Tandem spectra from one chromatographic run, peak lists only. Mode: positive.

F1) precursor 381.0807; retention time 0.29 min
381.081 | 999
116.071 | 109
117.079 | 18
130.085 | 17
363.037 | 16
142.837 | 14
215.025 | 14
305.072 | 13
187.941 | 13
203.038 | 12

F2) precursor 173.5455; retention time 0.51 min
171.041 | 999
162.036 | 234
128.024 | 60
116.989 | 41
162.995 | 41
162.184 | 39
172.041 | 36
153.033 | 33
154.929 | 33
98.029 | 32

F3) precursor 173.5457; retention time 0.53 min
171.042 | 999
162.037 | 209
153.030 | 80
158.994 | 61
85.034 | 51
161.988 | 51
143.002 | 48
167.061 | 48
151.090 | 41
162.006 | 39

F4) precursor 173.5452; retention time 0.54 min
171.043 | 999
162.037 | 385
150.014 | 219
137.027 | 81
125.000 | 58
170.051 | 52
161.009 | 50
162.194 | 50
115.004 | 49
106.995 | 44

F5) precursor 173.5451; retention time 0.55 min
171.042 | 999
162.034 | 108
137.030 | 102
98.965 | 50
132.031 | 50
153.024 | 47
162.007 | 46
111.021 | 44
150.016 | 44
95.004 | 43

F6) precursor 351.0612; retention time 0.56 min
351.059 | 999
203.024 | 610
221.034 | 519
263.042 | 474
349.136 | 425
341.079 | 412
160.075 | 409
323.070 | 373
161.013 | 221
264.052 | 214

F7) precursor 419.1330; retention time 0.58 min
409.102 | 999
286.085 | 643
145.049 | 512
85.029 | 423
203.023 | 408
263.047 | 366
323.071 | 230
410.111 | 210
185.014 | 198
221.037 | 196

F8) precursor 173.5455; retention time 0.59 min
171.042 | 999
162.039 | 280
148.041 | 86
137.030 | 79
171.018 | 56
133.027 | 46
132.025 | 43
128.021 | 42
153.029 | 42
139.021 | 40

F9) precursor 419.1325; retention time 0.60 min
286.080 | 999
409.103 | 827
145.050 | 812
85.028 | 539
221.035 | 470
203.029 | 242
263.042 | 240
124.991 | 230
185.012 | 213
127.040 | 187

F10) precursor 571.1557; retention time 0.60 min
571.158 | 999
438.108 | 220
305.062 | 212
263.047 | 178
289.088 | 157
323.062 | 135
341.084 | 109
365.073 | 105
303.072 | 100
409.098 | 100

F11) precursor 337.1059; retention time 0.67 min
337.106 | 999
110.074 | 93
177.008 | 72
239.019 | 72
139.013 | 69
135.118 | 67
263.077 | 63
289.065 | 61
319.935 | 61
329.173 | 61

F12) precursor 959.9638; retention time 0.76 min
959.976 | 999
922.014 | 735
958.009 | 226
786.818 | 101
789.988 | 101
793.819 | 95
175.966 | 84
337.085 | 76
566.907 | 73
940.976 | 73

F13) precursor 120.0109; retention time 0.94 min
120.011 | 999
96.996 | 551
78.983 | 354
115.004 | 157

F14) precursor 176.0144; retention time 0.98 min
156.961 | 999
106.989 | 687
158.965 | 517
95.083 | 321
132.008 | 294
158.003 | 241
130.908 | 214
84.958 | 205
151.939 | 205
141.020 | 196

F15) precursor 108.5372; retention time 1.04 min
98.512 | 999
87.003 | 346
97.512 | 118
89.507 | 110
77.998 | 99
96.012 | 87
97.503 | 68

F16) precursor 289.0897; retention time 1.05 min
289.088 | 999
275.079 | 226
251.068 | 189
243.044 | 170
225.017 | 165
243.106 | 160
128.043 | 151
227.197 | 132
260.058 | 132
123.014 | 127

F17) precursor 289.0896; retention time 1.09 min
289.090 | 999
243.052 | 663
169.008 | 216
251.065 | 204
169.050 | 140
232.045 | 132
245.058 | 132
264.034 | 128
269.074 | 120
234.953 | 116

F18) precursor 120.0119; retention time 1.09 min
120.011 | 999
96.994 | 214
115.008 | 66
78.984 | 59
105.070 | 59

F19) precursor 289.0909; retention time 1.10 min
289.092 | 999
243.048 | 306
280.045 | 132
238.056 | 102
220.901 | 87
281.178 | 87
267.008 | 84
261.030 | 81
132.097 | 75
142.020 | 75

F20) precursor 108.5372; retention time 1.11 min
98.511 | 999
87.002 | 175
106.540 | 157
99.531 | 153
98.557 | 144
97.514 | 135
97.011 | 109
96.007 | 52

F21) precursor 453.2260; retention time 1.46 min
453.224 | 999
177.056 | 382
112.077 | 246
140.070 | 233
121.063 | 144
152.107 | 138
85.027 | 87
229.046 | 85
145.052 | 74
145.026 | 72

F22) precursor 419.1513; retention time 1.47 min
177.056 | 999
239.129 | 969
419.152 | 685
227.094 | 435
221.119 | 301
139.075 | 285
171.064 | 226
175.114 | 177
133.105 | 150
145.049 | 150

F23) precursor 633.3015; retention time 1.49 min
615.291 | 999
616.288 | 287
633.297 | 229
553.286 | 165
569.289 | 108
424.208 | 88
128.073 | 72
145.026 | 67
616.240 | 65
403.179 | 59

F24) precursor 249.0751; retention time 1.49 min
238.077 | 999
249.076 | 244
203.078 | 135
127.038 | 123
176.051 | 115
168.047 | 106
218.026 | 106
245.999 | 100
105.028 | 97
234.034 | 97

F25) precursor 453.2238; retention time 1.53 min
453.225 | 999
160.077 | 261
206.045 | 243
177.056 | 198
178.087 | 146
148.077 | 126
178.048 | 119
145.049 | 84
201.070 | 59
229.089 | 58

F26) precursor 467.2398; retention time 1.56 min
467.240 | 999
465.191 | 300
177.053 | 272
160.077 | 232
155.036 | 161
443.070 | 155
464.201 | 148
148.079 | 139
269.033 | 133
147.043 | 130

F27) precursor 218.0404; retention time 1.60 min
105.033 | 999
205.055 | 226
207.051 | 214
193.004 | 177
196.048 | 165
106.037 | 162
214.056 | 147
179.022 | 125
161.115 | 116
132.978 | 107

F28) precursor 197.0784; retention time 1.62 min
174.975 | 999
170.041 | 247
180.087 | 233
183.083 | 147
192.995 | 147
134.941 | 114
156.978 | 114
176.011 | 109
190.947 | 105
194.051 | 95

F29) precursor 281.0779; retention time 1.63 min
260.096 | 999
162.989 | 924
184.003 | 924
224.939 | 899
255.063 | 849
250.054 | 724
253.008 | 724
179.023 | 699
177.079 | 674
90.974 | 649

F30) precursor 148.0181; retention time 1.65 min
148.018 | 999
130.009 | 532
132.963 | 480
117.026 | 467
88.025 | 454
91.056 | 389
111.042 | 324
134.037 | 324
132.006 | 285
105.960 | 208

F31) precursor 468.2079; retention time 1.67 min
364.161 | 999
443.053 | 718
202.113 | 578
468.210 | 442
287.043 | 351
220.125 | 336
177.048 | 326
365.163 | 326
346.153 | 256
207.072 | 241

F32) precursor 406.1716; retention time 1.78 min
284.116 | 999
140.070 | 931
177.053 | 277
158.077 | 273
112.076 | 260
162.053 | 228
404.129 | 221
320.066 | 205
207.139 | 199
406.169 | 163

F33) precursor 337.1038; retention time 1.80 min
337.107 | 999
177.049 | 106
127.070 | 102
212.928 | 84
163.042 | 75
266.996 | 71
298.097 | 71
203.050 | 66
240.959 | 66
278.079 | 66

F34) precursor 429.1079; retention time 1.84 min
315.113 | 999
271.123 | 905
253.112 | 375
297.102 | 275
333.125 | 151
316.119 | 143
207.055 | 138
401.108 | 123
272.128 | 95
254.115 | 90

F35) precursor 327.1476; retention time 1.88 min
271.096 | 999
205.124 | 731
167.067 | 680
223.130 | 666
177.055 | 485
81.069 | 376
239.072 | 347
254.085 | 326
119.094 | 319
147.116 | 319

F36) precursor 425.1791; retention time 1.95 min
425.181 | 999
379.101 | 162
173.027 | 132
145.050 | 126
423.095 | 121
161.106 | 118
203.057 | 115
404.049 | 112
249.057 | 107
194.032 | 102

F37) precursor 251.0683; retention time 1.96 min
206.080 | 999
120.081 | 303
146.063 | 190
251.072 | 190
234.956 | 158
207.084 | 147
188.074 | 142
166.990 | 104
246.069 | 102
212.066 | 96

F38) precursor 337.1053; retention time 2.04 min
337.106 | 999
195.102 | 394
196.106 | 86
278.923 | 71
145.053 | 65
300.122 | 62
299.118 | 57
317.074 | 57
111.081 | 55
163.040 | 54

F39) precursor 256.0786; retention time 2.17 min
207.138 | 999
177.008 | 440
244.997 | 392
256.076 | 392
189.131 | 361
147.116 | 352
191.021 | 349
229.049 | 298
219.018 | 276
119.084 | 264

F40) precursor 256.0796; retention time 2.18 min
207.141 | 999
189.127 | 545
229.050 | 409
177.009 | 347
159.000 | 343
245.001 | 343
98.974 | 284
204.074 | 210
131.005 | 195
252.947 | 181

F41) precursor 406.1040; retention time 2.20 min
406.103 | 999
395.063 | 214
303.083 | 167
269.036 | 78
379.036 | 74
359.047 | 69
344.022 | 66
377.058 | 65
298.021 | 63
153.018 | 58

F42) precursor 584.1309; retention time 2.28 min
584.129 | 999
387.037 | 471
313.074 | 402
437.086 | 328
455.093 | 312
405.052 | 310
283.064 | 184
429.053 | 178
369.028 | 169
433.112 | 145

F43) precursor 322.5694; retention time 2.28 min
320.067 | 999
245.039 | 244
254.043 | 193
299.092 | 167
246.050 | 164
313.076 | 156
97.030 | 140
209.031 | 135
85.025 | 132
237.053 | 132

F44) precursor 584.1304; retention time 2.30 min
584.132 | 999
313.074 | 486
455.094 | 245
405.048 | 221
387.038 | 212
433.114 | 175
337.065 | 155
415.098 | 120
399.038 | 115
518.104 | 112

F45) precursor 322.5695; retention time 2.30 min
320.068 | 999
313.073 | 403
254.042 | 375
281.085 | 216
290.093 | 157
320.030 | 117
218.031 | 102
317.911 | 99
159.022 | 85
233.029 | 82

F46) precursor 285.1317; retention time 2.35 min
285.132 | 999
244.939 | 117
252.262 | 110
264.984 | 95
264.081 | 81
256.859 | 74
105.069 | 72
229.013 | 72
253.037 | 67
188.095 | 65

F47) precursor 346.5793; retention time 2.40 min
287.058 | 999
250.944 | 246
326.075 | 203
288.061 | 199
224.927 | 151
128.989 | 147
295.070 | 147
146.999 | 143
213.041 | 138
179.044 | 134

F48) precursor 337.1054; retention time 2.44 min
337.105 | 999
159.065 | 125
294.926 | 125
335.188 | 114
255.060 | 80
267.085 | 75
312.920 | 75
175.145 | 71
252.124 | 71
209.082 | 69

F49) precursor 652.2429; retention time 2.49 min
652.244 | 999
649.236 | 98
337.107 | 73
590.240 | 64
157.104 | 63
279.144 | 61
122.029 | 58
397.165 | 56
321.153 | 55
379.198 | 52

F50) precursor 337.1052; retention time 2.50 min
337.104 | 999
323.042 | 82
308.120 | 79
177.056 | 69
239.068 | 64
261.010 | 60
269.060 | 60
234.953 | 58
298.171 | 58
304.101 | 58

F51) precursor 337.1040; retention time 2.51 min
337.106 | 999
197.062 | 68
223.099 | 68
294.929 | 64
315.061 | 64
324.113 | 64
248.063 | 62
276.911 | 62
91.039 | 57
273.056 | 57

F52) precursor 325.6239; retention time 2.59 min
273.092 | 999
201.083 | 511
239.070 | 492
95.050 | 457
211.086 | 450
291.102 | 438
294.104 | 427
171.999 | 373
97.992 | 319
230.077 | 319

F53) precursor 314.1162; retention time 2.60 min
149.060 | 999
274.091 | 236
207.052 | 179
233.077 | 175
312.171 | 171
254.916 | 167
263.245 | 167
109.100 | 147
275.142 | 139
155.074 | 135

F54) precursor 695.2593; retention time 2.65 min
299.117 | 999
317.128 | 489
281.107 | 472
695.256 | 341
403.128 | 316
385.118 | 285
471.117 | 281
505.246 | 228
367.110 | 198
609.256 | 183

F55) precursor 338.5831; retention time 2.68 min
271.060 | 999
271.031 | 321
318.065 | 308
219.023 | 196
317.111 | 191
197.083 | 162
119.089 | 154
203.018 | 154
236.101 | 146
239.010 | 142

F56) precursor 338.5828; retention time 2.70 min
271.059 | 999
318.062 | 482
85.030 | 325
200.991 | 319
203.026 | 226
231.746 | 226
211.020 | 215
308.065 | 215
263.071 | 186
179.103 | 174

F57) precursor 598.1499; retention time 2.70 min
271.061 | 999
337.108 | 321
345.032 | 308
433.118 | 291
363.043 | 279
303.089 | 268
579.177 | 225
444.085 | 156
272.064 | 148
596.165 | 125

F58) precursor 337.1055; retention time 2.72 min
337.104 | 999
271.057 | 97
319.081 | 93
147.083 | 77
186.901 | 77
294.926 | 68
238.983 | 66
108.042 | 64
196.030 | 64
286.166 | 62

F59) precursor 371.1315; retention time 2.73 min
371.132 | 999
285.095 | 438
286.103 | 39
267.085 | 32
327.151 | 21
354.899 | 17
217.166 | 17
101.057 | 14
361.124 | 14
167.058 | 14

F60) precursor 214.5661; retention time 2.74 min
83.049 | 999
203.026 | 699
179.021 | 673
203.059 | 633
212.062 | 362
158.993 | 209
161.026 | 190
143.003 | 176
197.102 | 172
95.085 | 157

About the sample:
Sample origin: Citrus sinensis
Instrument: maXis 4G
Preparation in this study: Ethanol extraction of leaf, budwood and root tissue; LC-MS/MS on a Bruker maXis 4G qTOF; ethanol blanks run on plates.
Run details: genotype: rootstock Swingle; strain: Hamlin scion; material: Leaf; setting: orchard grove; extract: ethanol; disease rating: 3
Dataset: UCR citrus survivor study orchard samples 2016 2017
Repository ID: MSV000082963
